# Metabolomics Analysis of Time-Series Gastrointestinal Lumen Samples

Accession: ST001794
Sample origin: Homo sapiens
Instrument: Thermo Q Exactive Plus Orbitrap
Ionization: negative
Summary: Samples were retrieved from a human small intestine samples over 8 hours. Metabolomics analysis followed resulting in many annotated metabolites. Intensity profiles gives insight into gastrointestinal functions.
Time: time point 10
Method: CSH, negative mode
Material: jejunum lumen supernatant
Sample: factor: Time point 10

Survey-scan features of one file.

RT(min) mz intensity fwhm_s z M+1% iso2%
0.17 141.0151 3.7e6 3 - - -
0.29 154.9455 2.3e6 9 - - -
0.31 141.0151 3.8e6 5 - - -
0.35 141.0153 2.7e6 3 - - -
0.36 353.0859 3.2e7 1 1 18 -
0.36 367.1013 5.8e6 1 - - -
0.36 191.0543 5.7e6 1 - - -
0.36 429.0473 2.1e6 1 - - -
0.36 337.0912 1.3e6 1 - - -
0.37 415.0318 6.9e7 2 1 19 -
0.37 179.0332 5.5e6 1 - - -
0.37 230.0113 3.9e6 2 - - -
0.37 129.0175 1.8e6 2 - - -
0.37 317.0318 1.3e6 2 - - -
0.38 258.9903 2.5e6 2 - - -
0.38 188.9845 2.3e6 1 - - -
0.38 204.9795 2.0e6 2 - - -
0.38 283.0265 1.6e6 2 - - -
0.38 364.9951 1.5e6 2 - - -
0.38 242.9953 1.5e6 1 - - -
0.38 187.0958 1.3e6 4 - - -
0.38 270.9903 1.3e6 2 - - -
0.38 273.0060 5.2e6 2 - - -
0.38 484.2811 4.1e6 2 1 29 30
0.38 511.3000 2.7e6 2 1 41 -
0.38 257.0110 1.5e6 2 - - -
0.38 212.1307 1.4e6 15 - - -
0.39 464.2989 1.6e8 2 1 29 5
0.39 448.3043 1.6e8 2 1 29 -
0.39 498.2868 1.1e8 2 1 30 3
0.39 514.2814 6.9e7 2 1 29 4
0.39 446.2887 4.8e6 2 - - -
0.39 963.5941 3.9e6 2 1 48 -
0.39 423.0007 3.8e6 2 - - -
0.39 496.2714 3.2e6 2 - - -
0.39 352.0841 3.2e6 2 - - -
0.39 929.6070 2.9e6 2 - - -
0.39 378.0994 1.9e6 3 1 25 -
0.39 979.5886 1.9e6 2 - - -
0.39 116.0746 1.8e6 2 - - -
0.39 568.2915 1.4e6 2 1 27 -
0.39 556.3285 1.3e6 2 - - -
0.39 124.5715 1.3e6 2 - - -
0.41 391.2865 5.9e6 2 1 24 -
0.41 215.0311 3.6e6 1 - - -
0.41 161.0437 1.5e6 2 - - -
0.41 335.0754 8.4e7 2 1 18 3
0.41 173.0437 3.6e6 2 - - -
0.41 219.0495 2.7e6 2 - - -
0.41 130.0855 2.3e6 3 - - -
0.42 141.0150 6.1e7 5 1 4 1
0.42 233.0651 6.8e6 2 1 12 -
0.42 305.0214 4.5e6 2 - - -
0.42 223.0184 4.2e6 2 - - -
0.42 365.0857 4.1e6 3 1 15 -
0.42 150.0542 3.9e6 3 1 9 -
0.42 217.0014 3.7e6 2 - - -
0.42 179.0552 3.1e6 3 1 7 -
0.42 387.0241 2.0e6 1 - - -
0.42 126.9994 2.0e6 3 - - -
0.42 287.0545 1.4e6 3 1 23 -
0.42 350.0857 1.3e6 2 - - -
0.43 171.1009 4.2e6 3 - - -
0.43 546.3020 4.5e6 2 1 30 -
0.43 242.1746 1.3e6 3 - - -
0.44 464.2989 1.2e8 2 1 29 5
0.44 514.2814 5.2e7 2 1 29 -
0.44 446.2888 4.0e6 2 1 27 -
0.44 205.0424 2.8e6 4 1 7 -
0.44 221.1166 2.1e6 2 - - -
0.45 913.6124 3.6e6 2 1 60 21
0.45 580.2895 3.4e6 3 1 30 -
0.46 530.3070 1.2e7 3 1 26 4
0.46 784.3879 1.5e6 3 1 33 -
0.47 448.3043 5.2e8 3 1 29 5
0.47 498.2868 2.9e8 2 1 29 3
0.47 897.6172 2.4e7 2 1 62 19
0.47 947.5993 7.8e6 2 1 52 -
0.47 124.5715 3.1e6 2 - - -
0.47 919.5989 1.6e6 2 - - -
0.47 124.5744 1.6e6 3 - - -
0.47 556.3283 4.3e7 2 1 33 5
0.47 506.3457 3.6e6 2 - - -
0.47 554.3124 2.4e6 2 1 37 -
0.47 465.3193 1.7e6 3 1 31 -
0.47 512.3023 1.7e6 3 - - -
0.47 509.3090 1.3e6 3 1 50 -
0.48 193.0489 4.7e6 2 1 11 -
0.49 335.0755 2.6e7 5 1 17 -
0.49 212.0158 1.4e6 10 - - -
0.50 158.0593 1.9e6 2 - - -
0.51 551.3021 2.2e6 2 1 33 -
0.52 515.3021 9.5e6 2 1 30 4
0.52 313.1178 1.6e6 2 1 17 -
0.53 482.2921 4.5e7 2 1 30 3
0.53 432.3096 5.1e6 2 1 28 -
0.53 538.3180 1.3e6 3 1 41 -
0.53 143.1059 1.4e6 3 - - -
0.55 339.2634 1.0e7 2 1 20 -
0.55 540.3340 2.9e6 2 1 34 4
0.55 494.2922 1.7e6 2 1 30 -
0.56 212.0827 1.9e6 10 - - -
0.58 535.3072 7.6e6 2 1 31 -
0.58 157.1216 1.5e6 3 1 10 -
0.58 169.1216 1.2e6 3 1 7 -
0.59 277.1794 6.4e6 2 1 19 1
0.60 265.1466 8.4e6 2 1 11 -
0.62 297.1514 1.2e7 3 1 18 4
0.63 499.3076 4.5e6 2 1 32 4
0.65 154.9456 2.1e6 5 - - -
0.65 232.9231 1.3e6 12 - - -
0.66 171.1373 2.0e6 2 1 12 -
0.67 481.2971 1.4e6 2 1 29 -
0.69 339.2159 1.2e6 2 1 19 -
0.70 476.2758 5.8e6 2 1 23 -
0.70 212.0171 1.3e6 21 1 10 3
0.72 311.1671 3.7e7 3 1 19 4
0.75 293.2108 8.4e6 2 1 18 -
0.75 295.2262 6.8e6 3 1 21 3
0.75 507.2703 2.3e6 1 - - -
0.75 521.3279 1.7e6 2 - - -
0.75 535.3076 1.4e6 2 1 31 -
0.76 325.1825 5.4e7 1 1 20 4
0.76 297.2419 1.7e7 2 - - -
0.76 293.1779 7.1e6 1 - - -
0.76 269.2109 2.7e6 2 1 15 -
0.76 271.2266 1.9e6 1 - - -
0.76 197.1531 1.5e6 2 - - -
0.76 185.1531 1.3e6 2 - - -
0.79 141.0151 4.1e6 15 - - -
0.81 154.9456 2.4e6 7 - - -
0.89 208.9332 1.2e6 16 - - -
0.89 325.1826 4.8e6 4 1 20 4
0.91 154.9456 2.8e6 3 - - -
0.92 297.2419 1.5e6 5 1 20 -
0.95 295.2263 2.4e6 7 1 21 -
0.96 199.1688 2.1e6 6 1 16 -
1.01 552.3283 4.2e6 5 1 29 5
1.01 483.2706 1.8e6 3 1 19 -
1.03 212.1298 1.3e6 37 1 11 -
1.04 212.0641 2.0e6 5 - - -
1.05 212.0165 1.3e6 8 1 10 4
1.09 626.3442 2.0e6 7 1 36 -
1.11 225.1844 2.3e6 5 1 16 -
1.12 141.0152 3.2e6 8 - - -
1.12 154.9456 2.7e6 3 - - -
1.14 737.3940 1.1e7 4 1 38 11
1.14 713.3494 5.5e6 3 1 35 38
1.14 602.3439 5.2e6 4 1 33 7
1.14 677.3726 4.4e6 4 1 37 9
1.14 540.3282 1.7e6 3 1 31 7
1.17 578.3439 9.2e6 4 1 35 7
1.18 141.0153 3.1e6 4 - - -
1.18 297.2420 1.5e6 6 1 19 -
1.19 154.9456 2.6e6 4 - - -
1.23 208.9332 1.4e6 12 - - -
1.26 604.3598 2.8e6 3 1 33 7
1.26 464.2760 5.9e6 4 1 24 4
1.26 251.2004 1.3e6 4 1 21 -
1.27 172.9562 4.0e6 38 - - -
1.27 154.9456 2.8e6 8 - - -
1.29 554.3438 8.5e6 4 1 28 6
1.37 604.3596 1.7e6 4 1 36 -
1.38 301.2157 1.1e8 3 1 22 2
1.38 299.2002 1.5e7 3 1 21 -
1.38 575.3411 1.3e7 3 1 31 7
1.38 551.2969 9.2e6 2 1 30 31
1.38 489.2753 4.1e6 6 1 33 5
1.38 515.3200 2.7e6 3 1 29 -
1.38 399.1987 1.4e6 2 1 25 53
1.40 239.2002 4.2e6 4 1 17 -
1.41 480.3073 5.0e6 4 1 25 -
1.41 537.3286 1.6e6 4 1 27 -
1.42 554.3436 1.6e8 4 1 29 6
1.42 540.3283 1.1e7 4 1 29 6
1.42 1049.6752 3.5e6 3 1 65 19
1.42 138.5858 1.8e6 4 - - -
1.43 452.2762 3.8e6 4 1 24 -
1.43 187.0959 2.6e6 4 1 12 -
1.43 171.1010 1.8e6 4 - - -
1.43 580.3594 5.8e6 4 1 35 7
1.46 277.2158 2.7e8 3 1 19 2
1.46 359.2187 3.3e6 4 1 20 -
1.46 555.4393 2.3e6 3 1 41 10
1.47 373.2033 4.4e6 3 1 23 75
1.48 212.1297 1.4e6 11 - - -
1.50 227.2002 2.0e7 4 1 15 1
1.50 575.3412 1.2e7 3 1 33 7
1.50 551.2969 1.0e7 3 1 31 31
1.50 154.9456 2.0e6 3 - - -
1.50 515.3201 2.0e6 3 1 26 -
1.52 171.1010 3.6e6 3 1 10 -
1.52 157.1217 1.3e6 4 1 9 -
1.55 313.2159 7.5e6 3 1 22 2
1.55 265.2160 1.9e6 4 1 17 -
1.55 325.2733 1.8e6 3 1 19 -
1.55 739.4098 1.3e6 3 1 43 10
1.56 580.3596 1.9e7 4 1 32 6
1.56 566.3440 1.5e6 4 1 33 -
1.58 363.2081 2.6e6 3 1 25 32
1.58 655.4708 2.1e6 3 1 46 14
1.58 478.2918 1.9e6 3 1 17 -
1.58 423.2192 1.8e6 4 1 30 -
1.59 327.2314 1.8e8 3 1 24 3
1.59 409.2341 2.4e6 4 1 31 -
1.60 425.2147 2.7e6 3 1 27 47
1.60 283.2418 1.8e6 3 1 21 -
1.62 411.2734 1.5e7 4 1 26 4
1.62 397.2576 2.4e6 4 1 21 -
1.63 387.2291 5.1e6 4 1 23 29
1.66 154.9457 2.2e6 5 - - -
1.67 313.2159 5.4e6 3 1 22 2
1.68 141.0152 3.9e6 34 - - -
1.68 335.2189 3.4e6 5 1 21 -
1.69 253.2160 1.9e8 4 1 17 1
1.69 349.2036 3.2e6 5 1 22 96
1.71 605.4765 1.9e6 3 1 38 -
1.71 212.1280 1.4e6 4 - - -
1.72 411.2734 2.3e7 3 1 27 4
1.72 387.2290 6.7e6 3 1 23 34
1.72 397.2576 2.6e6 3 1 23 16
1.75 172.9563 3.5e6 11 - - -
1.75 154.9456 2.3e6 4 - - -
1.76 568.3596 8.0e6 3 1 30 7
1.76 261.1331 1.4e6 4 - - -
1.77 241.2159 4.3e6 5 1 17 -
1.77 212.0855 1.5e6 88 - - -
1.78 477.1960 1.5e6 5 1 28 -
1.80 303.2314 5.7e8 3 1 23 2
1.80 607.4709 1.1e7 2 1 49 9
1.80 385.2342 7.1e6 4 1 27 3
1.80 401.2144 6.5e6 4 1 28 33
1.80 399.2189 4.3e6 4 1 23 -
1.80 629.4527 3.8e6 2 1 53 10
1.81 339.2079 2.4e6 3 1 27 45
1.83 212.0170 1.4e6 20 - - -
1.85 387.2735 8.0e6 3 1 26 4
1.85 363.2292 2.4e6 3 1 24 36
1.86 577.3571 1.5e6 3 1 30 -
1.88 172.9563 3.4e6 4 - - -
1.88 154.9457 2.1e6 5 - - -
1.89 241.2160 1.1e7 3 1 17 -
1.90 377.2147 7.5e6 6 - - -
1.90 212.1307 1.5e6 11 1 10 -
1.92 315.2083 2.7e6 3 - - -
1.92 277.9512 2.1e6 3 - - -
1.92 280.5212 2.0e6 4 - - -
1.92 212.0150 1.3e6 6 - - -
1.92 279.2315 2.1e9 4 1 20 2
1.92 559.4707 6.3e7 3 1 37 8
1.92 361.2345 2.0e7 4 1 21 2
1.92 581.4528 1.5e7 3 1 40 10
1.92 375.2191 1.4e7 5 1 22 -
1.92 347.2184 2.8e6 5 - - -
1.92 611.5050 2.7e6 3 - - -
1.92 280.1458 2.3e6 3 - - -
1.93 301.2157 1.6e6 5 - - -
1.93 378.2177 1.6e6 6 - - -
1.93 345.2399 1.4e6 2 - - -
1.93 464.2815 1.3e6 2 - - -
1.94 325.2372 1.8e6 4 - - -
1.96 607.4921 3.8e6 3 1 37 -
1.96 379.2100 2.0e6 6 - - -
1.96 363.2291 1.9e6 4 1 23 42
1.96 387.2734 1.1e7 3 1 24 6
1.99 437.2444 1.8e6 3 1 24 27
1.99 461.2890 2.6e6 3 1 28 -
2.00 329.2471 2.0e7 4 1 25 3
2.02 577.3571 1.7e6 3 1 34 10
2.02 553.3128 1.3e6 3 1 29 37
2.07 212.1317 1.3e6 6 1 12 -
2.08 389.2447 3.0e7 4 1 21 29
2.08 141.0152 4.7e6 13 - - -
2.09 413.2889 1.9e8 3 1 25 4
2.09 399.2733 3.0e7 3 1 24 4
2.09 621.5076 5.3e6 3 1 42 11
2.09 363.2192 1.5e6 3 1 16 94
2.09 349.2346 1.4e6 3 1 16 -
2.10 267.2318 5.2e7 4 1 19 2
2.11 437.2889 1.0e7 3 1 27 6
2.11 423.2734 1.4e6 3 1 32 -
2.12 413.2458 2.5e6 3 1 29 29
2.13 212.1288 1.4e6 14 - - -
2.15 172.9563 3.7e6 4 - - -
2.15 212.0640 1.5e6 18 - - -
2.16 154.9457 2.4e6 5 - - -
2.17 327.2890 1.9e6 3 1 21 -
2.19 582.3754 2.5e7 4 1 32 6
2.19 568.3598 2.5e6 4 1 28 -
2.20 413.2889 3.0e8 3 1 26 4
2.20 399.2733 3.6e7 3 1 22 4
2.20 389.2447 2.8e7 4 1 24 31
2.20 141.0152 4.5e6 15 - - -
2.20 217.0016 1.8e6 24 - - -
2.21 212.0174 1.5e6 32 - - -
2.21 396.2740 1.3e6 3 1 33 21
2.22 659.5233 5.6e6 2 1 39 11
2.22 480.3075 3.2e6 4 1 27 -
2.22 387.2501 2.7e6 4 1 21 -
2.23 305.2472 1.3e8 3 1 22 2
2.24 401.2347 2.2e6 3 1 32 105
2.26 401.2893 2.5e6 4 1 31 -
2.27 172.9563 3.5e6 5 - - -
2.27 154.9457 2.4e6 4 - - -
2.33 258.2502 2.6e7 3 1 16 -
2.33 533.4530 1.0e7 4 1 31 5
2.33 301.2370 2.4e6 4 - - -
2.33 587.5055 2.3e6 5 1 36 -
2.33 514.4899 1.4e6 2 1 48 -
2.33 212.1320 1.4e6 9 - - -
2.34 255.2316 2.0e9 4 1 18 1
2.34 511.4709 5.4e7 3 1 36 7
2.34 337.2346 2.2e7 5 - - -
2.34 321.2404 1.3e6 2 - - -
2.34 351.2193 1.7e7 4 1 17 -
2.34 256.3586 2.5e6 3 - - -
2.35 256.1576 1.9e6 3 - - -
2.36 338.2381 4.6e6 5 - - -
2.36 323.2187 2.8e6 6 - - -
2.36 256.3069 1.6e6 3 - - -
2.37 353.2149 7.1e6 6 1 18 31
2.37 212.1282 1.4e6 4 - - -
2.37 419.2375 1.4e6 3 - - -
2.38 305.2472 1.1e7 3 1 22 -
2.38 401.2890 4.9e6 3 1 27 -
2.38 597.5076 2.0e6 2 1 49 -
2.44 212.0643 1.5e6 5 - - -
2.48 172.9563 3.4e6 8 - - -
2.48 154.9457 2.2e6 5 - - -
2.48 141.0152 4.4e6 9 - - -
2.50 212.0199 1.3e6 4 - - -
2.51 212.0828 2.1e6 2 - - -
2.51 212.0855 1.6e6 35 - - -
2.51 375.2735 1.4e6 2 1 23 -
2.52 389.2892 1.0e7 3 1 20 -
2.52 212.1295 1.5e6 4 - - -
2.53 379.2305 8.2e6 3 - - -
2.53 611.5233 6.2e6 2 1 41 -
2.53 365.2447 3.4e6 3 1 24 72
2.53 381.2258 1.9e6 2 1 17 -
2.53 347.2558 1.7e6 2 - - -
2.54 331.2626 3.2e6 3 - - -
2.54 319.2212 1.8e6 2 - - -
2.55 279.9535 5.8e6 3 - - -
2.55 425.2331 2.8e6 2 - - -
2.56 563.5021 4.0e8 3 1 42 9
2.56 377.2347 2.1e7 7 - - -
2.56 140.8755 4.6e6 3 - - -
2.56 281.2472 6.4e9 4 1 20 2
2.56 613.5212 5.9e6 5 - - -
2.56 282.5504 5.7e6 4 - - -
2.57 327.2527 5.5e6 4 - - -
2.57 140.8788 2.4e6 4 - - -
2.57 141.1266 1.6e6 3 - - -
2.58 564.4795 1.9e6 3 - - -
2.59 585.4843 2.4e7 6 1 43 4
2.59 363.2502 2.3e7 7 1 22 -
2.59 317.2236 7.1e6 2 - - -
2.59 304.2082 3.1e6 4 - - -
2.59 614.5238 2.6e6 4 - - -
2.59 466.2970 2.4e6 6 - - -
2.59 378.2378 4.1e6 7 - - -
2.60 349.2346 3.0e6 5 - - -
2.60 319.2212 2.2e6 2 - - -
2.61 667.4872 1.3e6 7 - - -
2.62 339.2312 1.9e7 3 1 24 3
2.62 380.2335 1.7e6 7 - - -
2.63 381.2260 1.6e6 3 - - -
2.64 611.5234 2.3e6 3 1 37 -
2.66 389.2893 2.6e7 3 1 22 -
2.66 365.2447 3.8e6 3 1 21 67
2.66 375.2736 2.4e6 3 1 21 -
2.66 154.9457 1.5e6 4 - - -
2.66 212.0166 1.4e6 5 1 12 -
2.68 269.2475 2.9e6 7 1 19 -
2.69 637.5390 9.1e6 4 1 47 13
2.70 141.0152 5.4e6 14 - - -
2.70 212.0856 1.7e6 61 - - -
2.71 398.2893 5.8e6 3 1 26 -
2.71 415.3046 9.9e8 3 1 25 4
2.71 719.5620 2.0e6 2 1 43 -
2.72 401.2891 8.7e7 4 1 24 4
2.72 391.2605 5.7e7 5 1 23 30
2.72 303.2317 1.7e6 4 1 12 -
2.74 212.1321 1.3e6 12 - - -
2.78 465.3023 4.6e7 3 1 31 3
2.80 307.2630 1.1e7 3 1 21 3
2.80 367.2423 1.8e6 6 1 24 41
2.81 591.3881 7.7e6 3 1 35 -
2.83 391.2605 8.9e7 4 1 22 31
2.83 719.5620 2.5e7 2 1 43 13
2.83 398.2893 7.3e6 3 1 24 -
2.83 718.5653 6.0e6 2 - - -
2.83 637.5390 3.8e6 2 1 42 7
2.83 415.3046 1.4e9 4 1 26 4
2.83 401.2891 8.2e7 4 1 24 4
2.83 281.2473 6.6e7 3 1 18 2
2.84 269.2475 5.2e7 3 1 19 2
2.84 625.5389 1.7e7 2 1 41 10
2.85 351.2500 2.2e6 3 1 17 -
